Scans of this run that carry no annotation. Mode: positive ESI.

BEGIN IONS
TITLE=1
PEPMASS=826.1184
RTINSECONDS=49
188.071 32
189.075 4
205.097 9
622.028 100
623.030 14
END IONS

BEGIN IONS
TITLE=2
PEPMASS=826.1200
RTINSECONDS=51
188.071 30
205.098 7
622.029 100
623.033 12
END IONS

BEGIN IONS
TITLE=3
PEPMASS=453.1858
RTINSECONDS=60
130.061 12
132.081 11
144.082 18
146.059 22
166.063 10
172.116 12
188.070 100
189.079 9
205.096 32
226.112 10
229.099 10
231.113 12
246.116 14
319.128 16
END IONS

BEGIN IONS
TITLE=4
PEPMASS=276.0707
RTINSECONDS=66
114.067 9
124.039 5
146.066 5
149.009 20
182.002 6
189.022 6
191.033 6
217.024 5
220.173 7
220.873 5
233.095 6
257.031 5
258.056 9
276.068 100
END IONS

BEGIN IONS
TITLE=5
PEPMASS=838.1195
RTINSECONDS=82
144.081 22
217.097 22
622.029 100
623.035 15
END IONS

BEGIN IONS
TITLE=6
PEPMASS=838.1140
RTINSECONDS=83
144.082 14
217.098 20
218.101 4
622.029 100
623.035 13
END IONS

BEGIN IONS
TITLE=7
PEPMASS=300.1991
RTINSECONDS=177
95.087 12
102.093 49
115.040 6
123.119 9
124.124 6
145.050 65
159.065 13
184.169 7
202.109 100
203.111 10
216.116 11
256.127 7
267.102 7
281.163 6
END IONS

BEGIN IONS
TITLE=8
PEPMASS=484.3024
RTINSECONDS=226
100.075 4
110.072 16
112.090 5
154.062 5
156.080 12
166.085 6
196.112 6
199.106 6
309.120 4
393.182 6
420.281 6
438.296 43
482.279 5
484.302 100
END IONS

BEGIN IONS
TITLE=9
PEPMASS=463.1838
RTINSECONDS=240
123.079 6
145.097 5
169.098 6
209.110 6
241.093 4
251.176 10
263.031 5
329.186 5
337.109 6
339.172 5
363.247 5
395.134 6
448.163 8
463.180 100
END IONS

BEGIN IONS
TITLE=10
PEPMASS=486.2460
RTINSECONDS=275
95.087 4
171.114 5
187.145 7
196.113 71
197.118 100
198.125 12
213.167 4
223.095 4
285.113 4
353.246 14
371.262 26
372.264 5
427.272 4
END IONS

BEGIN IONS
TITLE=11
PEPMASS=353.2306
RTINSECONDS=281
96.097 11
107.085 17
123.044 8
133.070 9
147.120 7
155.088 11
161.131 20
167.021 11
211.014 8
211.153 11
275.077 9
295.252 10
300.141 8
353.230 100
END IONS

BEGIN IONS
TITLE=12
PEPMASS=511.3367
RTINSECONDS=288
150.091 14
175.107 11
344.257 20
413.264 11
429.233 11
439.295 98
440.297 28
447.240 20
457.306 100
458.309 22
465.253 33
483.259 13
493.332 14
511.335 22
END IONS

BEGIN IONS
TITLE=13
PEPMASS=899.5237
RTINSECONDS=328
102.056 6
110.071 5
126.055 7
129.104 6
136.075 10
159.089 5
409.161 100
410.163 26
411.183 4
END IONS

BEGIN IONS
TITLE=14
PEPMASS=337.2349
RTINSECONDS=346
107.085 9
114.101 7
132.085 6
149.015 7
169.081 11
177.053 7
178.995 7
188.970 8
192.152 7
223.099 8
227.003 6
254.932 7
260.123 7
337.232 100
END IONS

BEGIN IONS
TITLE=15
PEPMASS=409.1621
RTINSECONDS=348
117.058 10
161.130 9
173.127 9
187.149 11
188.160 8
199.156 9
200.153 18
284.076 8
315.230 8
326.016 9
345.253 12
349.149 8
353.197 8
409.160 100
END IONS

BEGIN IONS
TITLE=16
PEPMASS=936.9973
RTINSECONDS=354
159.094 11
187.108 100
188.110 15
201.116 9
209.094 22
228.135 23
283.110 9
299.167 11
372.152 10
397.168 11
399.214 10
485.239 16
537.265 9
833.481 9
END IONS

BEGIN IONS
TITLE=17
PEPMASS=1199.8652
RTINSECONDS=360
413.269 9
414.268 5
415.282 100
416.284 37
417.294 6
433.293 37
434.302 8
473.242 8
807.568 14
808.596 7
END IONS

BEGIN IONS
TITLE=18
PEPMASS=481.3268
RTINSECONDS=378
86.103 3
109.102 4
149.096 3
155.017 4
184.073 12
185.141 3
205.124 3
251.175 3
252.184 3
307.100 3
312.153 3
390.006 4
463.316 8
481.326 100
END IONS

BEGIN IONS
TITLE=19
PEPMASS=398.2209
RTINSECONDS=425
131.000 32
149.009 32
153.021 30
161.011 32
174.991 72
181.052 35
185.010 48
189.006 86
199.027 43
203.022 46
335.167 47
337.182 69
355.193 100
356.195 34
END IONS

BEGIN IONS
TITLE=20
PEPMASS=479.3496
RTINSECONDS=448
145.101 11
149.129 12
161.141 10
163.147 13
184.072 11
187.147 10
201.162 17
219.170 16
227.180 21
229.194 15
245.191 18
273.225 11
421.350 21
479.349 100
END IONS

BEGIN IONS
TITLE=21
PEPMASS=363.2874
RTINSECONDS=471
140.985 100
149.011 36
151.006 38
153.993 48
155.004 40
157.015 42
167.002 41
170.993 38
174.990 54
177.020 59
179.016 42
185.011 72
189.007 52
209.008 41
END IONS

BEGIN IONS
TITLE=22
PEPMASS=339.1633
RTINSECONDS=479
131.000 40
140.986 51
156.979 24
157.018 23
167.000 24
170.996 48
174.990 100
176.985 22
185.011 32
189.005 69
191.002 22
197.013 24
319.194 29
337.205 25
END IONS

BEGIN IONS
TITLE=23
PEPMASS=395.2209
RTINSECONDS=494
116.973 25
134.995 21
153.021 23
156.977 16
170.996 56
173.011 36
174.991 93
176.984 28
177.005 30
185.012 30
189.006 100
191.023 35
199.027 24
203.023 24
END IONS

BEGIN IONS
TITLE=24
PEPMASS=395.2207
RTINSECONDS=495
116.973 20
131.000 24
148.963 29
156.979 18
170.995 24
173.010 18
174.990 100
176.986 29
177.005 43
185.009 26
187.027 17
189.007 73
191.002 24
203.025 18
END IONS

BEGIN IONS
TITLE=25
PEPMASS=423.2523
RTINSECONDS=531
116.985 40
155.040 23
161.007 23
170.994 55
173.011 32
174.990 95
177.004 38
179.000 24
185.013 22
189.006 100
191.003 40
195.070 23
203.023 25
395.229 34
END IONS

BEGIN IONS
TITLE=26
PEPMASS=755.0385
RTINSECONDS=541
115.075 35
115.104 34
157.121 39
175.133 100
186.130 34
284.819 38
332.214 43
389.255 80
429.292 53
447.290 65
563.373 34
621.410 57
622.416 60
737.504 37
END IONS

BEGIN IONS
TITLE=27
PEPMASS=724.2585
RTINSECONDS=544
667.203 7
683.233 100
684.236 30
685.234 49
686.231 8
END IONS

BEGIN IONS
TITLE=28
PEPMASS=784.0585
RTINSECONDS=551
117.091 65
137.116 21
175.137 25
233.172 39
291.218 20
331.221 37
447.297 39
505.330 48
563.381 100
564.379 35
677.434 27
679.465 34
737.499 54
738.511 31
END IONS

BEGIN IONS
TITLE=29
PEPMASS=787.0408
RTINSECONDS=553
117.093 7
153.104 7
175.133 8
356.932 6
389.243 11
447.295 17
505.342 11
563.374 22
621.408 16
631.457 8
679.470 8
680.480 7
738.509 9
787.042 100
END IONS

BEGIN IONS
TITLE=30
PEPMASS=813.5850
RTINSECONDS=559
175.132 68
234.180 30
244.171 34
331.213 40
389.251 89
447.295 61
448.292 33
505.332 100
561.358 29
563.375 66
564.389 32
621.420 86
679.455 53
737.505 41
END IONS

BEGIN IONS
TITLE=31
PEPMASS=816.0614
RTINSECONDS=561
117.090 14
175.135 5
389.252 7
447.293 14
448.298 6
505.336 7
564.381 6
621.419 6
679.468 9
680.462 4
681.466 4
737.497 5
795.552 5
816.061 100
END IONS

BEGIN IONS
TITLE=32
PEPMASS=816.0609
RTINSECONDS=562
157.124 6
175.139 5
313.199 6
389.255 5
447.290 15
505.337 13
506.343 7
563.374 12
621.412 8
679.465 9
680.455 7
796.545 6
814.542 7
816.061 100
END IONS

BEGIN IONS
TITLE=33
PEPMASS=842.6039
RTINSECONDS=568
117.092 90
175.132 79
233.176 56
291.216 35
389.247 78
447.302 71
505.341 95
563.381 69
621.421 89
622.432 32
679.459 100
680.461 43
737.499 39
738.507 30
END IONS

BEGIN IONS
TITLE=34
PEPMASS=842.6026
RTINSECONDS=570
99.084 33
117.093 40
175.134 60
233.176 63
284.812 33
389.253 100
447.288 46
505.336 88
563.379 80
564.379 31
621.420 67
679.466 58
737.495 76
795.563 32
END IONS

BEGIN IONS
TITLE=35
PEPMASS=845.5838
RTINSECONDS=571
117.099 9
233.175 10
389.246 15
447.297 16
505.333 10
506.338 8
621.425 15
679.470 14
737.508 11
738.505 11
795.537 14
796.559 13
844.069 8
845.582 100
END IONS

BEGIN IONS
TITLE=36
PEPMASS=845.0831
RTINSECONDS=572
175.135 14
284.816 9
331.211 6
389.255 12
447.296 19
505.332 15
563.377 18
603.411 8
621.426 12
622.428 11
679.462 11
795.546 10
814.182 7
845.083 100
END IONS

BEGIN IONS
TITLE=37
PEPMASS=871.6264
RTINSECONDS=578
115.075 39
117.092 72
157.123 43
175.134 72
233.174 81
389.253 78
447.298 77
505.333 94
563.377 65
621.417 44
679.466 100
737.501 61
738.503 41
795.542 47
END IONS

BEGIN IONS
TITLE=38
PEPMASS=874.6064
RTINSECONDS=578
117.092 14
175.136 14
389.255 19
447.304 11
505.337 25
563.381 13
564.380 12
621.424 22
679.468 26
737.506 19
795.527 11
796.546 17
853.618 12
874.608 100
END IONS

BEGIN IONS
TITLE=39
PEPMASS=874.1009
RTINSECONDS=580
175.132 8
233.182 6
313.201 5
389.253 7
447.296 9
505.341 10
563.378 10
621.418 11
679.463 11
680.461 8
737.502 7
795.559 5
796.538 5
874.104 100
END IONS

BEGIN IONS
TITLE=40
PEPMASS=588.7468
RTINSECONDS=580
184.892 35
273.163 35
331.212 41
351.241 34
389.257 70
390.256 34
429.276 38
447.291 100
448.299 61
467.309 38
505.332 56
525.341 37
558.015 63
563.373 67
END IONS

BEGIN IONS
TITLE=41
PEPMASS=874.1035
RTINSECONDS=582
117.091 15
273.184 6
389.250 15
423.797 5
447.290 16
545.399 6
563.385 25
621.422 17
622.424 10
679.465 8
680.469 12
738.486 6
795.538 8
874.104 100
END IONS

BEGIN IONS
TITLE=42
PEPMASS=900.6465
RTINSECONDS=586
117.091 62
175.131 67
176.139 34
233.179 34
389.257 76
447.296 100
505.331 74
563.376 43
621.421 60
622.416 45
679.466 58
737.498 39
795.550 52
853.590 47
END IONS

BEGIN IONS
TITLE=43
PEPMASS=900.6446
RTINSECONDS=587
117.090 57
157.123 36
175.133 62
233.176 70
389.255 47
447.299 68
448.304 33
505.334 100
563.378 86
621.419 71
622.432 37
679.465 74
737.505 90
795.545 65
END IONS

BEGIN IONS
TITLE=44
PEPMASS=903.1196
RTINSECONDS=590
117.093 7
175.134 6
233.178 7
389.258 7
447.289 7
505.334 14
563.376 14
621.422 8
679.467 18
680.461 7
737.500 8
795.540 11
853.599 6
903.127 100
END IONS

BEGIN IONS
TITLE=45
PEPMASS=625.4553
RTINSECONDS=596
447.290 5
540.013 17
621.414 4
622.029 100
623.032 42
END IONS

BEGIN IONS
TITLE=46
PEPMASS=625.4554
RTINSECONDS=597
331.955 6
393.973 6
413.980 6
447.293 6
477.988 7
540.005 17
541.010 7
558.023 6
622.031 100
623.032 40
END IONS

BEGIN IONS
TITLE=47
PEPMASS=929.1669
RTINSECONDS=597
157.126 43
175.133 81
313.205 37
389.250 39
447.286 51
505.339 65
563.381 36
621.426 50
679.461 84
737.501 100
738.517 40
795.571 39
853.585 59
911.623 51
END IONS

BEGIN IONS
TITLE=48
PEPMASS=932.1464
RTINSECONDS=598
117.093 10
157.125 6
313.202 7
331.205 7
447.294 15
448.304 7
505.335 11
563.372 15
564.380 8
737.494 11
795.561 7
853.574 10
854.576 6
932.142 100
END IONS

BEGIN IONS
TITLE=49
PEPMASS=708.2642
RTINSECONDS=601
433.117 5
651.203 11
667.238 100
667.732 12
668.241 46
668.734 5
669.236 64
670.243 17
671.221 6
685.247 12
687.250 9
708.266 6
END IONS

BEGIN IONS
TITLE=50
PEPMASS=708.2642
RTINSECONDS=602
433.124 4
651.208 18
652.212 4
667.238 100
667.732 6
668.242 50
669.235 56
670.239 22
685.249 11
708.257 6
END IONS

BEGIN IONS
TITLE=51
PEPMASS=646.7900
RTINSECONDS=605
99.083 38
175.132 34
233.180 37
331.205 33
380.245 59
389.249 67
409.271 39
409.765 36
447.290 98
496.332 64
505.338 54
563.386 100
621.422 81
622.425 41
END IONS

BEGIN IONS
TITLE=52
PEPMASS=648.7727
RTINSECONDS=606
233.176 12
313.199 9
331.213 11
389.254 17
409.272 10
438.295 12
447.292 19
505.332 24
525.348 11
554.364 9
563.369 10
621.422 10
622.417 9
648.772 100
END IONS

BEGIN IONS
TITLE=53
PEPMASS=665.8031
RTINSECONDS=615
115.077 52
117.093 38
175.132 51
233.173 61
389.252 96
390.254 56
438.284 40
447.296 86
467.315 36
505.335 100
506.339 60
525.857 42
563.372 80
621.417 81
END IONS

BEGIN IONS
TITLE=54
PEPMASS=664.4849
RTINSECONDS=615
117.090 39
175.131 42
233.183 41
291.218 39
313.198 36
371.256 30
389.254 100
409.268 47
438.280 50
447.292 79
505.339 85
525.350 30
563.385 42
621.424 68
END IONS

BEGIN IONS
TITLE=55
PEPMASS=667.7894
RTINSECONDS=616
313.197 12
351.229 16
389.252 18
409.264 9
438.289 12
447.295 34
467.314 11
496.335 23
505.339 28
525.360 8
563.383 10
564.377 11
621.419 23
667.785 100
END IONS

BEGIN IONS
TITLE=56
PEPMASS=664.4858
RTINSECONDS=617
136.064 40
175.134 42
313.202 31
331.209 34
389.253 100
409.263 31
447.292 86
496.331 32
505.333 59
506.339 27
525.346 29
563.379 82
564.373 36
621.419 63
END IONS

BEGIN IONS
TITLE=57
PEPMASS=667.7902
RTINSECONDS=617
331.209 10
351.224 13
389.250 20
409.266 13
409.766 11
438.291 8
447.297 24
496.332 8
505.338 13
506.345 8
525.353 9
563.378 8
621.417 17
667.787 100
END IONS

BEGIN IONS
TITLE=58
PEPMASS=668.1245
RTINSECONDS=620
389.254 16
409.265 9
438.283 11
438.794 8
447.293 22
448.299 13
467.317 9
496.326 13
505.341 13
525.355 8
563.377 18
564.388 10
621.417 25
668.122 100
END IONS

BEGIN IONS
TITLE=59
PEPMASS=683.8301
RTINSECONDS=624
115.075 68
117.090 49
380.238 51
389.256 71
409.269 59
438.290 50
438.802 42
447.294 91
448.303 42
505.340 65
563.376 100
621.422 99
679.472 88
680.472 40
END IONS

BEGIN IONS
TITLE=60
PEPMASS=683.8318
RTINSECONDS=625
175.134 44
233.177 36
389.249 64
438.289 29
447.294 100
467.307 47
505.340 51
525.352 35
545.372 30
563.378 64
621.417 77
622.427 30
679.461 79
680.473 32
END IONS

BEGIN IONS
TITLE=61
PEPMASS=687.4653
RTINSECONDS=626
371.243 12
389.256 20
429.279 11
438.286 27
447.294 19
467.307 19
505.339 14
525.350 12
563.380 20
564.374 13
621.417 17
679.466 17
680.467 13
687.471 100
END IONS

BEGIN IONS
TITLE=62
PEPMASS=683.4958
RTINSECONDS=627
175.135 50
313.203 33
389.251 44
438.291 47
447.295 96
448.294 32
467.309 39
496.329 54
505.335 66
525.347 37
563.375 89
621.422 52
622.421 32
679.458 100
END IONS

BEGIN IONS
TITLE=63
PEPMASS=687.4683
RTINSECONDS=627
117.092 26
331.207 24
380.251 25
389.253 40
438.290 32
438.790 21
447.296 25
448.297 21
467.308 21
505.340 25
563.381 21
621.414 27
679.465 25
687.467 100
END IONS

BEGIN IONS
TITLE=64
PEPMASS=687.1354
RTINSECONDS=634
273.180 12
313.202 12
387.227 13
409.269 14
409.771 21
438.296 16
447.293 22
448.296 19
505.328 22
554.368 14
621.420 21
679.476 18
685.434 11
687.136 100
END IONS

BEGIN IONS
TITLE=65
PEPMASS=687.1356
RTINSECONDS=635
180.879 28
190.907 25
257.910 20
409.267 22
438.287 52
447.297 23
459.004 17
505.340 17
545.368 18
563.379 25
612.932 17
685.063 27
685.440 27
687.140 100
END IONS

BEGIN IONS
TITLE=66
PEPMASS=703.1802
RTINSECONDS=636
117.093 30
175.133 64
313.199 45
331.220 35
389.248 43
409.772 27
438.286 33
447.293 95
467.312 53
487.320 26
505.337 85
563.373 47
621.425 66
679.460 100
END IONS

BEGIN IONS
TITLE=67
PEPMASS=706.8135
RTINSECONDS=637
380.245 18
389.250 31
409.271 27
447.300 28
467.305 26
496.331 24
505.342 40
525.346 24
554.372 21
554.865 21
563.372 26
621.414 53
679.465 24
706.812 100
END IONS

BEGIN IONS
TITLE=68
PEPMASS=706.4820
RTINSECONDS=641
389.255 12
438.285 9
439.202 13
447.295 23
467.313 12
495.268 39
505.334 14
551.328 47
563.377 15
607.389 29
608.392 12
663.453 31
679.462 17
706.483 100
END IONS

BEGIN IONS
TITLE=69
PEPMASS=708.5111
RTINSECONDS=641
438.292 7
439.205 12
495.265 37
496.272 14
551.329 40
552.333 22
553.325 7
607.391 49
608.392 25
663.454 32
664.461 14
706.148 54
706.481 100
706.813 47
END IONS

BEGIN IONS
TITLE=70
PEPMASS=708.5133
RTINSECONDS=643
439.202 20
440.205 7
495.265 97
496.271 27
551.329 100
552.331 39
607.391 85
608.392 35
609.405 11
663.455 69
664.459 22
706.147 18
706.488 37
706.819 23
END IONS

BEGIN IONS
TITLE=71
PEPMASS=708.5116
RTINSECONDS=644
439.204 25
440.202 8
495.267 100
496.271 39
551.330 98
552.331 40
607.392 72
608.396 36
609.400 10
663.457 51
664.459 30
706.149 18
706.483 27
706.815 24
END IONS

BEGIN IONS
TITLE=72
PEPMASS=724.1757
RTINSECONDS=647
117.094 76
380.246 36
389.250 79
409.268 40
438.282 47
438.794 39
447.292 54
467.303 33
487.314 33
505.325 59
563.377 35
612.408 40
621.416 98
679.459 100
END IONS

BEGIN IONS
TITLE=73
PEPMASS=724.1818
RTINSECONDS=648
175.133 100
313.197 62
389.257 67
409.263 75
438.286 70
447.295 82
505.342 85
525.339 65
563.374 72
583.395 51
621.423 72
622.414 59
679.463 79
680.462 57
END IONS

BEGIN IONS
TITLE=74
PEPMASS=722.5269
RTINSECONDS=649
157.121 49
175.134 49
389.252 58
438.789 42
447.295 100
467.319 45
496.334 38
505.338 80
525.342 40
554.377 53
563.375 79
621.424 62
622.430 40
679.460 81
END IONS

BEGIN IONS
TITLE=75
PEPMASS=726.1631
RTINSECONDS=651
117.092 13
380.243 18
389.259 38
409.267 20
409.773 15
438.293 25
467.306 21
496.836 13
525.362 14
554.371 14
563.385 23
621.416 14
622.431 14
726.164 100
END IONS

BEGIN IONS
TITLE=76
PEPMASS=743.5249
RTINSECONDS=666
115.078 42
117.092 43
233.176 55
389.248 75
447.295 54
467.316 33
505.327 77
525.359 35
554.371 75
563.373 92
621.423 72
641.938 44
679.461 100
737.502 56
END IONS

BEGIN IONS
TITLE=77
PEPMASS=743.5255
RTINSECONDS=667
157.100 41
175.131 36
313.199 35
331.211 38
389.253 58
438.289 37
447.296 41
505.339 100
563.376 95
564.395 38
621.420 57
679.474 47
680.475 34
737.511 38
END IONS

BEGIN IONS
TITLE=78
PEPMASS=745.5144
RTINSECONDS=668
233.178 59
371.235 39
389.256 40
438.296 39
447.295 41
467.810 44
496.319 48
505.349 56
563.375 45
679.462 35
720.012 38
737.499 48
738.510 46
745.516 100
END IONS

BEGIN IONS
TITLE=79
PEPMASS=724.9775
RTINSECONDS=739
582.019 11
681.956 9
683.950 20
685.949 6
701.961 100
702.963 13
703.960 38
711.955 13
713.953 5
END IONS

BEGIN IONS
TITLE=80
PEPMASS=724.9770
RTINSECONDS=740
582.020 11
602.021 5
663.945 7
681.955 12
683.956 22
685.946 5
701.960 100
702.961 14
703.960 39
704.958 6
711.958 13
713.954 5
END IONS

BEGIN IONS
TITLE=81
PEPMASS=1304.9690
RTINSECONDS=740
683.951 17
685.947 5
701.961 100
702.960 18
703.959 45
704.957 6
711.960 12
713.957 6
1304.973 20
END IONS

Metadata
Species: Mus musculus
Acquired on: impact
Extract: methanol-water (1:1)
Material: caecum tissue
Method: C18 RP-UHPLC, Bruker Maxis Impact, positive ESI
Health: healthy
Study: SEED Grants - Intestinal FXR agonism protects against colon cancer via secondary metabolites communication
